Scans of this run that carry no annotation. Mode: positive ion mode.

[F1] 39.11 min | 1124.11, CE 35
25-100%: 375.55; 535.14; 832.97; 942.11; 1040.15.

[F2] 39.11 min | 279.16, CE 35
25-100%: 204.87. 0-25%: 95.02; 119.12; 149.00; 166.82; 181.08; 235.00; 261.08.

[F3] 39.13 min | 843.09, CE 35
25-100%: 240.48.

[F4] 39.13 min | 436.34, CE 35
25-100%: 391.05; 415.56; 418.78. 0-25%: 248.92; 260.48; 380.33; 394.66; 400.60; 419.48; 436.31.

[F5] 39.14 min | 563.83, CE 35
25-100%: 548.47.

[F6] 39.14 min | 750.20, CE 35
25-100%: 350.98; 622.60; 694.33; 709.06. 0-25%: 239.65; 563.08; 704.10; 731.49.

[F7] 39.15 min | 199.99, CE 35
25-100%: 158.89. 0-25%: 82.00; 83.00; 106.98; 181.86.

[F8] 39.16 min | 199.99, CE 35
25-100%: 158.93. 0-25%: 82.99; 137.09; 181.87; 182.60.

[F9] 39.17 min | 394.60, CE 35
25-100%: 149.69; 219.30; 277.31; 294.26; 377.39. 0-25%: 376.66.

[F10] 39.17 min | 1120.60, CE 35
25-100%: 512.17; 678.48; 959.42.

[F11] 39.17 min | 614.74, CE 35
25-100%: 385.92; 542.60; 543.95; 567.96; 578.48; 587.94.

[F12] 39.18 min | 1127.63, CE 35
25-100%: 673.01.

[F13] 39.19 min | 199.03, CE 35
25-100%: 96.85; 99.96; 157.96; 181.07. 0-25%: 68.78; 79.20; 81.19; 82.93; 94.83; 96.21; 111.08; 115.06; 120.83; 122.16; 135.10; 141.59; 157.21; 163.17.

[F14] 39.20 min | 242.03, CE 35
25-100%: 200.90. 0-25%: 84.20; 123.16; 127.78; 163.33; 182.12; 183.83; 214.05; 218.68; 224.32; 241.83.

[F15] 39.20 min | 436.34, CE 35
25-100%: 391.11. 0-25%: 261.02; 289.35; 291.15; 333.47; 363.73; 393.06; 394.80; 416.81; 418.16; 419.14; 421.54.

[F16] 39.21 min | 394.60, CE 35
25-100%: 311.01; 313.21; 317.38; 333.35; 335.55; 339.19; 352.80; 354.66; 359.95; 365.02; 377.25; 385.58. 0-25%: 125.15; 194.17; 283.21; 336.84; 366.71; 371.55.

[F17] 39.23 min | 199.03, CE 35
25-100%: 96.94; 157.88; 181.03. 0-25%: 82.09; 82.95; 93.03; 98.96; 106.93; 110.96; 114.00; 121.05; 125.10; 128.05; 135.00; 139.07; 152.82; 156.19; 163.02.

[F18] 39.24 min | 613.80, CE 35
25-100%: 317.23; 332.25; 523.01; 541.84; 551.48; 573.43; 590.48; 595.22; 595.99; 596.74. 0-25%: 215.80; 266.18; 431.26; 534.58; 552.53; 594.05.

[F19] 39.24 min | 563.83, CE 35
25-100%: 292.64; 430.97; 471.33; 507.37; 521.23; 527.50; 545.19. 0-25%: 169.01; 420.88; 426.02; 438.02; 453.88; 479.04; 511.02; 517.32; 518.71; 531.69; 543.71.

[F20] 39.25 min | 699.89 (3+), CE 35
25-100%: 773.60; 1960.57; 1967.69; 1970.33; 1973.17; 1982.85; 1989.34; 1994.04; 1997.01. 0-25%: 792.94; 796.34; 818.38; 1868.42; 1923.62; 1949.97; 1955.45; 1978.39; 1984.67.

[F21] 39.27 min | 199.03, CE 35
25-100%: 82.98; 97.03; 106.97; 157.86; 181.02. 0-25%: 69.01; 80.96; 94.98; 100.09; 110.96; 114.07; 120.98; 125.15; 129.22; 134.94; 136.96; 162.96; 180.35.

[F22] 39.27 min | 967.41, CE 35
25-100%: 337.10; 549.41; 854.32; 945.94; 947.29; 948.71; 950.56. 0-25%: 445.53.

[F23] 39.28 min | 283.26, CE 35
25-100%: 265.16. 0-25%: 95.03; 109.03; 133.00; 135.01; 137.02; 149.21; 163.29; 171.10; 177.06; 179.29; 195.30; 206.98; 213.24; 237.00; 240.95; 241.92; 247.23.

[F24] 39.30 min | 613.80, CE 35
25-100%: 481.69; 557.10; 585.81; 594.98; 604.48. 0-25%: 569.84; 572.93.

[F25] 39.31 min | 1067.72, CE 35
25-100%: 761.95; 807.16; 869.92.

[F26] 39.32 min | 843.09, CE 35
25-100%: 567.28; 645.67; 661.17; 687.12; 746.51; 788.61; 816.85; 820.44; 824.34; 843.43. 0-25%: 811.51.

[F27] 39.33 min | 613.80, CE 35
25-100%: 437.41; 533.47; 539.84; 566.53; 570.80; 573.98; 575.79; 596.10. 0-25%: 357.55; 508.44; 522.94.

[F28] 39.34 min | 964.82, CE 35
25-100%: 819.41; 946.42. 0-25%: 950.61.

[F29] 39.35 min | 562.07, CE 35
25-100%: 188.29; 300.36; 496.64; 515.43; 543.27. 0-25%: 296.66; 414.17; 518.04.

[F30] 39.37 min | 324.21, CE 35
25-100%: 268.16. 0-25%: 212.09.

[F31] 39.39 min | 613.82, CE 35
25-100%: 422.36; 572.92; 577.48; 586.77; 596.58. 0-25%: 595.42; 613.60.

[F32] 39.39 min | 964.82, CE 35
25-100%: 495.81; 848.88; 881.59; 908.72; 943.05.

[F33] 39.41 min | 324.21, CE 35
25-100%: 268.15. 0-25%: 212.07.

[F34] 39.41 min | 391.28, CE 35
25-100%: 149.04; 150.06; 167.83; 278.89; 279.95. 0-25%: 144.92; 166.98; 260.36; 261.16; 262.16; 284.01; 293.09; 311.15; 357.18; 361.01; 365.31; 373.64; 374.57.

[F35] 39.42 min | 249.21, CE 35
25-100%: 114.73; 172.97. 0-25%: 100.95; 117.04; 172.33; 174.77; 185.89; 193.01; 202.93; 230.96.

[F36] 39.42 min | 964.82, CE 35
25-100%: 269.98.

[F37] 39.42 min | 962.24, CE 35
25-100%: 346.15; 873.49; 896.71; 921.68; 922.40.

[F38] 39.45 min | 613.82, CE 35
25-100%: 330.40; 357.31; 399.38; 540.59; 547.78; 577.17; 580.51; 597.08; 601.33. 0-25%: 270.20; 436.37; 522.93; 554.39; 567.67; 569.88; 575.87; 584.16; 595.07.

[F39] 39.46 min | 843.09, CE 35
25-100%: 478.70; 799.62; 824.34; 825.09; 832.52. 0-25%: 401.51; 540.22; 552.76; 763.57.

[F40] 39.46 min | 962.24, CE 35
25-100%: 730.87; 926.92. 0-25%: 950.89.

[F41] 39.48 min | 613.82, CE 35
25-100%: 217.34; 451.48; 490.04; 533.60; 554.40; 574.79; 578.66; 595.05; 601.86. 0-25%: 198.55; 274.34; 568.08; 569.25.

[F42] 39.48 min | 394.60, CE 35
25-100%: 293.15; 353.15; 367.17; 376.94. 0-25%: 178.88; 203.07; 265.07; 277.10; 282.34; 297.04; 311.26; 313.07; 327.35; 349.06; 353.84; 385.39.

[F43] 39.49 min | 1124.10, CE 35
25-100%: 973.12; 1098.97. 0-25%: 791.80.

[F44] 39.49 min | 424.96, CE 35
25-100%: 354.82; 369.14; 395.02; 407.21. 0-25%: 404.89.

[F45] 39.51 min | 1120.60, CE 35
25-100%: 671.98; 748.05; 778.21.

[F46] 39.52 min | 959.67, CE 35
25-100%: 897.20; 910.71. 0-25%: 399.59; 488.89; 636.07; 838.54; 941.03; 941.70.

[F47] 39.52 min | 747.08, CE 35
25-100%: 393.86; 738.49.

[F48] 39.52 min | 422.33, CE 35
25-100%: 373.79; 391.02. 0-25%: 139.06; 266.11; 336.94; 368.89; 404.28; 405.08; 407.00; 408.35.

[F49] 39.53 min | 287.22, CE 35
25-100%: 165.20; 183.15; 184.98; 217.31; 224.87; 241.15; 269.10. 0-25%: 105.00; 199.18; 222.80; 228.94; 246.25; 263.69; 270.04.

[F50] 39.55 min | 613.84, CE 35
25-100%: 276.08; 534.33; 551.56; 557.58; 568.38; 570.42; 572.37; 589.79; 594.86; 595.90; 596.73. 0-25%: 356.14; 381.33; 429.60; 524.11; 542.70; 569.71; 577.66.

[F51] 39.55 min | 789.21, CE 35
25-100%: 502.20; 568.14; 699.56; 732.60; 742.44; 763.99; 764.78; 771.79; 780.00; 781.80.

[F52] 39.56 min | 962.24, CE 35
25-100%: 779.13.

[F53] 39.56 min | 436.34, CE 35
25-100%: 390.58; 391.23. 0-25%: 208.98; 218.98; 256.93; 313.25; 346.37; 372.88; 401.14; 412.01; 418.06; 419.29.

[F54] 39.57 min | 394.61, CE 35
25-100%: 150.06; 190.97; 217.00; 224.07; 251.92; 270.85; 282.22; 300.82; 309.32; 324.00; 345.24; 349.17; 353.17; 376.40; 377.26. 0-25%: 201.10; 274.42; 358.16.

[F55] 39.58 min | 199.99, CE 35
25-100%: 158.97. 0-25%: 70.94; 83.53; 84.15; 93.96; 107.01; 112.00; 121.18; 133.66; 158.24; 163.41; 175.93; 176.86; 181.58; 188.06; 190.91.

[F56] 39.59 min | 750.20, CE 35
25-100%: 603.29; 731.78; 739.31. 0-25%: 629.77; 638.27; 704.79; 705.61; 711.76; 722.84; 728.69.

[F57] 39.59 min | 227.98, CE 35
25-100%: 186.86. 0-25%: 142.11; 156.16; 185.08; 207.11; 210.18; 215.42.

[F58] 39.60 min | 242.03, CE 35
25-100%: 200.82. 0-25%: 99.05; 107.94; 129.18; 163.15; 163.98; 183.18; 197.15; 205.37; 206.34; 213.81; 223.88; 242.21.

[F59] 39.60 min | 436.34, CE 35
25-100%: 390.94; 402.65; 409.91; 419.12. 0-25%: 115.18; 230.47; 276.17; 290.80; 352.20; 393.11.

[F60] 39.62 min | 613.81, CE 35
25-100%: 507.55; 533.75; 558.94; 559.58; 566.85; 575.81; 577.34; 596.44. 0-25%: 303.96; 509.40; 597.32; 604.20.

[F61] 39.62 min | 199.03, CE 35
25-100%: 93.00; 107.02; 157.94; 181.10. 0-25%: 68.94; 81.92; 82.85; 94.97; 96.28; 97.06; 114.15; 121.08; 128.07; 138.03; 138.98; 142.24; 156.57; 162.94.

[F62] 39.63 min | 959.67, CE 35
25-100%: 593.96; 923.63; 951.43.

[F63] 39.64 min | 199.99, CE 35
25-100%: 158.84. 0-25%: 71.83; 84.10; 95.08; 96.15; 97.06; 98.15; 108.14; 114.97; 128.24; 156.35; 182.09.

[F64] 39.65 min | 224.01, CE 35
25-100%: 182.92. 0-25%: 73.23; 79.07; 175.05; 180.04; 207.16.

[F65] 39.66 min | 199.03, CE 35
25-100%: 80.90; 82.88; 93.00; 97.01; 98.11; 106.92; 110.89; 120.99; 157.94; 181.06. 0-25%: 85.94; 96.28; 107.88; 125.14; 128.20; 134.88; 163.22; 181.87.

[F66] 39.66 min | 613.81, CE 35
25-100%: 503.64; 574.92; 595.30; 599.92.

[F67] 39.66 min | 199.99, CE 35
25-100%: 158.75. 0-25%: 110.19; 114.27; 164.16; 176.85; 179.11; 181.87.

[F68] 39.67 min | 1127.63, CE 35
25-100%: 409.96; 955.21; 1001.86; 1067.35; 1109.59.

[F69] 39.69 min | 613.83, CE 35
25-100%: 585.90; 586.96.

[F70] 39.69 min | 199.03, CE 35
25-100%: 125.13; 157.99; 180.86. 0-25%: 79.06; 80.86; 93.14; 94.12; 95.12; 96.88; 109.86; 122.84; 135.13; 138.93; 156.15; 162.82; 182.09.

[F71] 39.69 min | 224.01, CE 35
25-100%: 182.93; 207.03. 0-25%: 193.06; 200.75; 203.16.

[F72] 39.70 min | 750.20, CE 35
25-100%: 353.91; 695.78; 703.98; 714.50; 725.62; 738.54. 0-25%: 405.98; 532.70; 691.67; 693.96; 711.79; 713.73; 731.77; 732.48.

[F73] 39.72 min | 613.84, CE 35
25-100%: 556.16. 0-25%: 281.30; 415.35; 565.57.

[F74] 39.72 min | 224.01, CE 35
25-100%: 182.95; 207.00. 0-25%: 193.18; 194.28; 200.79; 206.12.

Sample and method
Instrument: LTQ-FT (Thermo Fisher Scientific)
Sample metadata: blank or medium control
Title: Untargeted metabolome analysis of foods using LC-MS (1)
